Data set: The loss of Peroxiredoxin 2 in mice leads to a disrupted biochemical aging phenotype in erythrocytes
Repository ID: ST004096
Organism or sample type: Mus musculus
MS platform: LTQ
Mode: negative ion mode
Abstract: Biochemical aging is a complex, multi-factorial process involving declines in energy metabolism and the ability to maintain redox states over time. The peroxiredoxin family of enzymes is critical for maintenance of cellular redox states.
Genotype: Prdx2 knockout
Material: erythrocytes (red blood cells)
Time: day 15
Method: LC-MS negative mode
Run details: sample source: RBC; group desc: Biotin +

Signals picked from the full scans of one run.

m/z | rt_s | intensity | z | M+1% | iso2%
540.8 | 349 | 6.5e3 | - | - | -
612.3 | 349 | 5.8e3 | - | - | -
613.5 | 349 | 4.3e3 | - | - | -
601.6 | 349 | 3.4e3 | - | - | -
322.1 | 349 | 3.3e3 | - | - | -
280.6 | 349 | 1.5e4 | - | - | -
693.2 | 349 | 1.3e4 | - | - | -
496.5 | 349 | 1.2e4 | - | - | -
707.2 | 349 | 6.2e3 | - | - | -
197.1 | 350 | 9.5e3 | - | - | -
636.6 | 350 | 8.4e3 | - | - | -
619.7 | 350 | 7.4e3 | - | - | -
507.8 | 350 | 7.3e3 | - | - | -
592.8 | 350 | 7.1e3 | - | - | -
817.9 | 350 | 6.5e3 | - | - | -
427.3 | 350 | 6.1e3 | - | - | -
424.6 | 350 | 5.0e3 | - | - | -
216.2 | 350 | 4.5e3 | - | - | -
502.5 | 350 | 4.2e3 | - | - | -
641.6 | 350 | 3.9e3 | - | - | -
672.6 | 350 | 3.4e3 | - | - | -
911.2 | 350 | 3.0e3 | - | - | -
392.6 | 350 | 1.5e4 | - | - | -
593.9 | 350 | 1.3e4 | - | - | -
144.2 | 350 | 1.2e4 | - | - | -
768.5 | 350 | 6.7e3 | - | - | -
803.5 | 350 | 5.9e3 | - | - | -
415.2 | 350 | 5.9e3 | - | - | -
676.9 | 350 | 4.9e3 | - | - | -
433.4 | 350 | 4.8e3 | - | - | -
584.4 | 350 | 2.8e3 | - | - | -
681.6 | 351 | 1.1e4 | - | - | -
764.2 | 351 | 9.4e3 | - | - | -
864.6 | 351 | 7.3e3 | - | - | -
217.1 | 351 | 6.2e3 | - | - | -
391.1 | 351 | 5.3e3 | - | - | -
521.5 | 351 | 4.8e3 | - | - | -
690.2 | 351 | 4.8e3 | - | - | -
384.2 | 351 | 4.2e3 | - | - | -
355.2 | 351 | 7.1e3 | - | - | -
508.7 | 351 | 5.9e3 | - | - | -
696.5 | 351 | 4.4e3 | - | - | -
878.3 | 351 | 4.3e3 | - | - | -
903.9 | 351 | 4.2e3 | - | - | -
361.5 | 351 | 2.7e3 | - | - | -
328.5 | 351 | 1.1e4 | - | - | -
400.2 | 351 | 1.0e4 | - | - | -
441.4 | 351 | 1.0e4 | - | - | -
436.3 | 351 | 8.2e3 | - | - | -
263.1 | 351 | 6.7e3 | - | - | -
840.6 | 351 | 5.6e3 | - | - | -
218.2 | 351 | 4.8e3 | - | - | -
492.7 | 351 | 2.8e3 | - | - | -
767.5 | 352 | 1.2e4 | - | - | -
863.2 | 352 | 1.2e4 | - | - | -
355.9 | 352 | 8.6e3 | - | - | -
139.1 | 352 | 8.2e3 | - | - | -
597.5 | 352 | 8.1e3 | - | - | -
408.4 | 352 | 8.0e3 | - | - | -
722.1 | 352 | 5.0e3 | - | - | -
912.3 | 352 | 3.3e3 | - | - | -
982.1 | 352 | 2.9e3 | - | - | -
808.4 | 352 | 1.4e4 | - | - | -
650.7 | 352 | 1.1e4 | - | - | -
342.8 | 352 | 1.1e4 | - | - | -
866.8 | 352 | 1.0e4 | - | - | -
374.9 | 352 | 9.6e3 | - | - | -
595.1 | 352 | 7.7e3 | - | - | -
722.8 | 352 | 7.6e3 | - | - | -
310.4 | 352 | 6.1e3 | - | - | -
443.4 | 352 | 5.2e3 | - | - | -
201.2 | 353 | 1.3e4 | - | - | -
587.4 | 353 | 1.2e4 | - | - | -
679.1 | 353 | 8.7e3 | - | - | -
373.9 | 353 | 7.6e3 | - | - | -
432.5 | 353 | 7.5e3 | - | - | -
829.6 | 353 | 7.1e3 | - | - | -
394.8 | 353 | 6.5e3 | - | - | -
677.7 | 353 | 5.9e3 | - | - | -
703.7 | 353 | 5.8e3 | - | - | -
802.7 | 353 | 5.5e3 | - | - | -
390.5 | 353 | 5.1e3 | - | - | -
379.3 | 353 | 7.8e3 | - | - | -
140.2 | 353 | 6.4e3 | - | - | -
634.0 | 353 | 6.2e3 | - | - | -
428.7 | 353 | 5.6e3 | - | - | -
292.4 | 353 | 3.9e3 | - | - | -
772.9 | 353 | 3.8e3 | - | - | -
524.6 | 354 | 1.3e4 | 1 | 33 | -
556.1 | 354 | 1.2e4 | - | - | -
399.4 | 354 | 1.1e4 | - | - | -
174.1 | 354 | 1.1e4 | - | - | -
542.6 | 354 | 9.1e3 | - | - | -
412.7 | 354 | 9.0e3 | - | - | -
466.5 | 354 | 7.5e3 | - | - | -
683.2 | 354 | 6.4e3 | - | - | -
692.5 | 354 | 6.3e3 | - | - | -
358.0 | 354 | 6.0e3 | - | - | -
655.0 | 354 | 4.9e3 | - | - | -
344.0 | 354 | 4.9e3 | - | - | -
